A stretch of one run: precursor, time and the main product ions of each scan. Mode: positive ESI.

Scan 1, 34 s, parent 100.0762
Product m/z Relative
67.8935     13
91.6942     10
100.0762    100

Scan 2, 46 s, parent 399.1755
Product m/z Relative
138.0559    40
159.0799    42
166.0500    54
168.0655    43
200.0905    46
215.1404    47
221.0601    71
264.1213    49
282.1045    40
315.1369    100

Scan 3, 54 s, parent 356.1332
Product m/z Relative
126.0532    17
133.0611    19
138.0540    100
144.0646    22
168.0654    13
178.0716    45
186.0773    18
201.0655    13
224.0788    21
243.0764    21

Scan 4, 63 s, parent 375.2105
Product m/z Relative
148.0395    63
160.0396    66
166.0494    40
174.0539    41
188.0703    43
190.0496    61
214.0480    46
244.0604    100
262.0700    96
338.1221    76

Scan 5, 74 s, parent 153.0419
Product m/z Relative
68.9853     9
95.0832     7
108.0440    100
119.0504    8
121.0746    7
122.0564    8
124.8546    8
126.0591    10
134.0603    9
136.0397    44

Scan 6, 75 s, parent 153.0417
Product m/z Relative
92.9086     10
95.0874     11
107.0387    9
108.0439    100
118.0038    9
123.0643    10
130.0675    17
136.0390    46
138.0431    10
144.9933    13

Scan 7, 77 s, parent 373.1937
Product m/z Relative
154.0513    39
166.0497    46
188.0333    27
225.0505    30
244.0607    32
262.0684    51
337.0828    100
338.0829    28
338.1201    33
355.0913    70

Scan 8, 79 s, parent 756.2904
Product m/z Relative
127.0386    6
143.0706    9
166.0523    9
167.0512    6
203.0926    10
244.0596    8
280.0808    11
298.0910    100
299.0955    17
300.9678    6

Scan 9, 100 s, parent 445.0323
Product m/z Relative
130.0661    27
134.0601    30
178.0476    31
196.0608    36
224.0012    36
249.9797    40
383.0328    100
409.0066    25
427.0223    29
445.0303    24

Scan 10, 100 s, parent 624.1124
Product m/z Relative
385.0701    4
393.9684    5
477.9896    6
540.0049    15
558.0146    6
622.0283    100

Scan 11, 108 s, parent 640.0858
Product m/z Relative
196.0601    13
383.0299    96
384.0354    27
401.0403    18
427.0198    59
428.0237    18
443.0361    16
445.0327    100
446.0331    44
463.0494    12

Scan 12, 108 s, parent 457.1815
Product m/z Relative
103.0552    41
114.0535    53
166.0843    43
188.0703    100
196.0592    44
215.1375    49
232.0987    55
244.0600    42
280.0813    40
373.1728    63

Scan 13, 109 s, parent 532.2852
Product m/z Relative
140.1056    22
178.0475    51
196.0597    100
225.1225    30
229.1307    21
267.9785    25
305.1332    23
335.1627    27
338.1525    21
532.2836    77

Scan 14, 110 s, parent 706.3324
Product m/z Relative
213.1225    100
327.0991    36
328.1017    32
345.1093    26
382.1819    27
412.1891    28
440.1865    29
441.1841    20
476.2077    20
494.2110    28

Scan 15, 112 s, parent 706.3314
Product m/z Relative
116.0699    33
213.1240    100
214.1276    36
263.1025    57
327.1019    47
410.1765    36
412.1930    62
440.1850    38
476.2037    46
494.2104    43

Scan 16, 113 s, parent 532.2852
Product m/z Relative
140.1087    12
173.0725    13
178.0482    19
190.0504    13
196.0612    51
305.1335    29
306.1357    13
316.1266    15
482.9755    24
532.2844    100

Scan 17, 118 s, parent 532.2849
Product m/z Relative
162.0525    13
178.0493    27
196.0614    19
215.1025    12
285.1024    12
298.0908    16
305.1324    46
306.1396    13
335.1682    12
532.2865    100

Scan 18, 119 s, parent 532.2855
Product m/z Relative
132.0997    16
136.0750    10
178.0489    20
191.0830    10
196.0584    22
214.0927    10
305.1330    43
442.2479    17
515.1907    12
532.2840    100

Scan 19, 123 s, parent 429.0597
Product m/z Relative
120.0797    47
178.0470    27
190.0158    27
198.0906    44
208.0268    37
216.1223    44
264.1216    34
343.1629    100
344.1630    35
413.1007    47

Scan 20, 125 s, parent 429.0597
Product m/z Relative
120.0817    27
150.0894    30
208.0288    38
216.1247    41
226.0364    27
229.1532    35
237.0536    25
264.1231    33
343.1625    100
413.0945    33

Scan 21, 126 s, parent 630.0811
Product m/z Relative
178.0494    50
196.0597    100
208.0608    31
240.0242    41
264.0870    25
389.0868    23
415.0728    55
416.0734    22
417.0662    20
435.0731    22

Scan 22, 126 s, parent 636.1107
Product m/z Relative
178.0495    23
196.0593    28
267.9874    14
383.0335    64
401.0409    40
427.0211    89
441.0597    22
443.0375    38
444.0304    28
445.0327    100

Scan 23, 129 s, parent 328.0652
Product m/z Relative
110.0690    24
134.0246    27
136.0395    56
148.0384    100
154.0488    47
166.0494    42
280.1654    30
283.1125    30
293.0543    54
311.0636    47

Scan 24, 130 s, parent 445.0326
Product m/z Relative
178.0503    25
190.0159    26
196.0608    43
224.0030    24
229.1554    26
230.1543    30
253.1165    100
259.1204    37
383.0321    57
427.0278    31

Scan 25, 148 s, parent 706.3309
Product m/z Relative
213.1231    100
214.1255    18
323.1929    30
327.1003    18
371.2146    38
382.1802    34
407.2336    26
410.1743    22
412.1880    19
440.1856    31

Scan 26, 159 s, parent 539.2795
Product m/z Relative
127.0386    19
178.1216    14
196.1310    20
210.1111    16
245.1882    15
323.1948    100
324.1989    18
353.2038    20
371.2153    29
389.2229    17

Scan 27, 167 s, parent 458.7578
Product m/z Relative
129.1015    59
147.1121    66
168.0767    73
173.1295    45
248.1608    78
254.1167    52
280.0821    42
425.0970    63
443.1084    100
444.2840    54

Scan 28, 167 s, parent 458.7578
Product m/z Relative
129.1024    35
147.1105    54
168.0773    42
169.0599    42
169.1316    59
197.1271    47
248.1605    100
281.0577    37
425.0971    52
443.1073    90

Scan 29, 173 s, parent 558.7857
Product m/z Relative
136.0747    34
157.1327    96
158.1347    31
175.1175    69
185.1284    88
186.1228    55
188.0897    33
213.1229    100
214.1204    38
347.2030    44

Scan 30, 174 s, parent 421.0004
Product m/z Relative
116.0704    46
136.0759    60
182.9928    48
219.0161    48
221.0187    75
238.9840    85
240.9810    54
264.1257    43
419.0000    81
420.9985    100

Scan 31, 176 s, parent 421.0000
Product m/z Relative
120.0791    100
136.0748    53
221.0184    93
223.0159    40
238.9840    61
240.9812    56
264.1237    46
301.1172    46
419.0029    43
420.9989    64

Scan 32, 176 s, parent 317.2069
Product m/z Relative
108.0439    21
112.1120    50
136.0388    50
146.0236    28
148.0396    11
158.1171    100
159.1190    12
281.0551    79
282.0595    12
299.0655    62

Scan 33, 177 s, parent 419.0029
Product m/z Relative
155.1173    50
182.9956    57
201.0075    56
203.1188    51
221.0185    100
223.0186    49
237.0299    55
238.9825    100
240.9798    53
419.0029    79

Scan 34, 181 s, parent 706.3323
Product m/z Relative
166.0490    28
213.1229    100
314.0863    17
327.0985    22
345.1093    16
382.1772    17
410.1734    19
412.1878    35
440.1830    38
494.2162    19

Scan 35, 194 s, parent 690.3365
Product m/z Relative
213.1231    100
214.1263    11
248.0941    5
301.1198    5
311.1056    5
326.2065    4
329.1154    11
347.1265    7
424.1890    4
442.1988    5

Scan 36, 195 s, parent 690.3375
Product m/z Relative
116.0702    5
213.1233    100
214.1257    12
301.1202    8
311.1046    7
329.1155    16
347.1255    8
424.1905    6
442.1995    5

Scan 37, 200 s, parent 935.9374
Product m/z Relative
126.0552    46
159.0913    80
159.1123    58
187.1074    63
204.0862    100
260.1398    36
288.1524    59
347.2024    85
456.2230    27
862.9072    33

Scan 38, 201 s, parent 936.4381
Product m/z Relative
126.0544    63
159.0908    86
159.1130    62
187.1075    59
204.0853    100
260.1375    34
288.1525    61
347.2055    60
456.2199    30
862.9091    34

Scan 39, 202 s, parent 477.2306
Product m/z Relative
120.0796    8
130.0640    4
136.0748    3
166.0495    3
171.0784    4
201.1197    6
221.0810    20
230.1376    4
285.0855    3
477.2297    100

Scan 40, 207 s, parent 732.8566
Product m/z Relative
159.0907    90
159.1119    100
175.1193    22
187.0871    28
187.1069    78
260.1382    58
288.1400    38
347.2021    39
456.2197    21
688.3722    35

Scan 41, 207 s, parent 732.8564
Product m/z Relative
130.0675    25
159.0915    100
159.1119    94
175.1173    27
187.1062    44
260.1391    64
288.1532    49
347.2033    33
503.2927    30
688.3726    41

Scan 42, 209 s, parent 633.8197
Product m/z Relative
110.0715    24
159.0754    29
183.1489    9
187.0709    29
187.1070    100
188.1102    10
235.1168    8
300.1532    19
383.1691    8
631.3542    13

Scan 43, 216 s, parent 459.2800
Product m/z Relative
120.0812    27
129.1006    48
133.0852    100
136.0776    31
138.0912    25
173.1251    41
177.1121    40
201.1234    63
264.1190    28
281.1056    26

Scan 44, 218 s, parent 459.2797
Product m/z Relative
129.1013    36
132.1008    32
133.0818    39
136.0742    40
143.1163    30
180.1029    34
201.1237    61
215.1378    100
229.1202    34
231.1665    35

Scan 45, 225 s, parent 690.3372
Product m/z Relative
213.1231    100
214.1256    12
281.0953    5
301.1209    6
311.1048    7
329.1167    18
347.1258    6
424.1873    7
442.1964    5

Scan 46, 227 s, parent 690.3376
Product m/z Relative
213.1230    100
214.1252    11
301.1225    5
311.1044    5
329.1156    11
347.1243    7
424.1904    5

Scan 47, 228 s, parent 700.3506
Product m/z Relative
201.1237    17
213.1221    13
229.1538    100
230.1571    19
244.0907    14
343.1611    19
395.0878    21
413.0939    35
472.2012    18
545.1393    37

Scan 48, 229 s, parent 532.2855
Product m/z Relative
136.0753    21
162.0542    11
199.1796    22
213.1206    14
214.0927    12
215.1350    14
227.1747    15
305.1325    23
311.1138    22
532.2847    100

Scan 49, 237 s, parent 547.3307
Product m/z Relative
133.0852    45
136.0748    100
159.0768    29
180.1000    46
215.1349    37
233.1287    34
244.1645    41
271.1606    29
279.0974    28
396.1266    28

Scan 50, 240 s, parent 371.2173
Product m/z Relative
120.0800    9
161.1067    5
180.1009    5
289.0988    7
333.0863    100
334.0891    30
335.0984    9
351.0972    54
352.0995    12
369.1078    11

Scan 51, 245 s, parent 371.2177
Product m/z Relative
212.1272    14
333.0871    100
334.0896    28
335.0945    4
351.0966    59
352.0995    16
353.1053    4
369.1082    10

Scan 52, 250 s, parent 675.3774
Product m/z Relative
133.0845    25
155.0701    34
169.1304    19
173.0772    22
177.1106    20
180.1023    25
213.1221    46
229.1518    23
362.1710    23
673.3400    100

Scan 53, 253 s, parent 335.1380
Product m/z Relative
120.0786    7
124.0745    13
136.0759    36
164.0704    100
164.0967    11
180.1035    17
182.0806    24
192.1013    5
220.0751    8
233.0659    8

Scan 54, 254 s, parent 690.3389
Product m/z Relative
213.1238    100
214.1262    10
248.0951    4
301.1214    6
311.1062    6
329.1165    13
347.1272    7
424.1897    5
442.1990    5

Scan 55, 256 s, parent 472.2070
Product m/z Relative
120.0790    17
124.0742    12
136.0757    12
138.0911    16
180.1010    20
299.1018    55
300.1070    11
317.1124    100
318.1134    17
335.1261    12

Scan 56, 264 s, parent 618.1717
Product m/z Relative
464.1210    25
540.0071    51
562.1263    39
580.1332    80
581.1395    34
598.1457    100
599.1512    53
600.1566    32
616.1573    81
618.1708    40

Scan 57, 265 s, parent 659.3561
Product m/z Relative
147.0764    13
157.0604    26
159.0760    13
175.0716    26
226.1559    25
228.0985    47
229.1544    100
230.1588    20
246.1082    24
333.1409    16

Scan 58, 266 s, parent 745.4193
Product m/z Relative
120.0829    4
129.1039    6
159.0763    4
180.1024    8
187.1010    4
213.1226    8
280.0911    4
285.1226    5
367.1612    4
745.4199    100

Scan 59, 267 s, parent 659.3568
Product m/z Relative
157.0604    26
159.0755    13
175.0710    20
226.1539    43
228.0979    48
229.1544    100
230.1573    17
246.1082    18
315.1290    14
333.1408    13

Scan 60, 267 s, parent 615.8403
Product m/z Relative
131.0806    21
159.0761    38
226.1542    26
229.1548    100
464.1205    24
562.1243    34
580.1345    82
581.1360    31
598.1451    88
599.1506    31

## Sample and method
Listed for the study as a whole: Homo sapiens, Rattus norvegicus
Acquired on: maXis
Preparation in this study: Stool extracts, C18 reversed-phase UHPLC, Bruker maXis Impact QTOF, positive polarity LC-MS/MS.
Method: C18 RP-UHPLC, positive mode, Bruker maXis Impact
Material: stool
Study: Global Stool Dataset - C18-LC-MS/MS Positive polarity
